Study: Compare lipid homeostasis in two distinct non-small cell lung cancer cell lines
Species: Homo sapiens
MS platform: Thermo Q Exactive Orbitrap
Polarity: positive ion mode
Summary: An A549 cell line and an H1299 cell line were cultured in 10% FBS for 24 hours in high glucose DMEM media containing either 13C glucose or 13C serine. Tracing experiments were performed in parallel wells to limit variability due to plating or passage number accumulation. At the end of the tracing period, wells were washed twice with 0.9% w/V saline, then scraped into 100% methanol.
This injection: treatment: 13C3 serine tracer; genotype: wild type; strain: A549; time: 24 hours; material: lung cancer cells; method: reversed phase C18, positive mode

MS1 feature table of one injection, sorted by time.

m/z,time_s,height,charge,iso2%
828.5529,669,7.0e5,-,-
884.6062,669,3.0e5,-,-
784.4626,669,2.7e5,-,-
797.5514,669,2.6e5,-,-
587.5392,669,2.6e5,-,-
803.5511,669,2.2e5,-,-
411.3254,669,1.9e5,-,-
784.5093,670,1.8e6,1,46
489.4143,670,1.8e6,-,-
809.5015,670,1.3e6,-,-
636.4947,670,4.7e5,-,-
806.4914,670,3.9e5,1,-
528.4978,670,3.4e5,-,-
575.3584,670,3.4e5,-,-
796.5072,670,3.3e5,-,-
831.4826,670,3.2e5,-,-
1016.5040,670,2.9e5,-,-
761.6686,670,2.8e5,-,-
262.9809,670,2.6e5,-,-
497.3807,670,2.6e6,-,-
499.4350,670,2.1e6,-,-
471.4037,670,1.5e6,-,-
660.6132,670,8.0e5,-,-
828.6158,670,4.7e5,-,-
1486.8738,670,4.3e5,1,91
833.5738,670,3.2e5,-,-
329.2419,670,2.9e5,-,-
885.6713,670,2.8e5,-,-
751.5072,670,2.7e5,-,-
893.8570,670,2.5e5,-,-
547.4708,670,2.5e5,-,-
512.3992,670,2.2e5,-,-
688.4902,671,2.7e6,-,-
859.5188,671,1.5e6,1,-
662.5109,671,9.3e5,1,-
710.4723,671,7.5e5,-,-
732.9483,671,5.1e5,2,-
881.5045,671,3.7e5,-,-
1282.8442,671,3.6e5,-,-
384.3251,671,3.4e5,-,-
397.3099,671,3.4e5,-,-
829.5563,671,3.3e5,-,-
329.1932,671,3.1e5,-,-
724.4468,671,2.9e5,-,-
663.4529,671,2.8e5,-,-
895.5265,671,1.9e5,3,-
861.5353,672,2.4e6,1,-
834.5235,672,2.3e6,-,-
835.5233,672,2.2e6,-,-
793.5583,672,2.0e6,-,-
517.4457,672,2.0e6,-,-
447.3458,672,1.7e6,1,-
553.3888,672,1.6e6,1,-
724.7031,672,1.5e6,1,-
469.3281,672,1.2e6,1,-
736.4895,672,8.9e5,-,-
647.6419,672,7.5e5,1,-
858.5225,672,7.3e5,-,-
768.4914,672,6.9e5,1,-
899.5586,672,6.0e5,-,-
1464.8921,672,4.9e5,1,-
833.5094,672,4.6e5,-,-
811.4816,672,4.4e5,1,-
857.5048,672,4.1e5,-,-
801.5828,672,3.2e5,-,-
237.0788,672,2.6e5,-,-
256.2630,672,2.5e5,-,-
816.6414,672,2.4e5,-,-
738.7448,672,2.3e5,-,-
853.5034,672,2.2e5,-,-
761.5029,672,1.9e5,-,-
627.2861,673,1.8e6,1,-
883.5190,673,5.9e5,-,-
632.2414,673,4.7e5,-,-
694.4789,673,3.4e5,-,-
736.5830,673,3.4e5,-,-
386.3409,673,2.8e5,-,-
784.5463,673,2.8e5,-,-
827.5958,673,2.5e5,-,-
381.0784,673,2.3e5,-,-
921.5438,673,2.3e5,-,-
712.4904,674,1.8e6,1,-
743.6759,674,1.6e6,-,-
758.7123,674,1.5e6,1,-
689.4938,674,1.1e6,1,-
723.5768,674,6.9e5,1,-
620.4649,674,4.3e5,-,-
737.5552,674,4.2e5,-,-
589.3735,674,3.4e5,-,-
723.7079,674,2.9e5,-,-
729.6559,674,2.9e5,-,-
772.5464,674,2.6e5,-,-
992.0170,674,2.2e5,-,-
333.3339,674,1.9e5,-,-
686.5100,675,1.0e6,1,-
832.5669,675,3.8e5,-,-
820.5703,675,3.0e5,-,-
908.9085,675,1.9e5,-,-
617.5494,676,2.3e6,1,13
750.5650,676,6.2e5,-,-
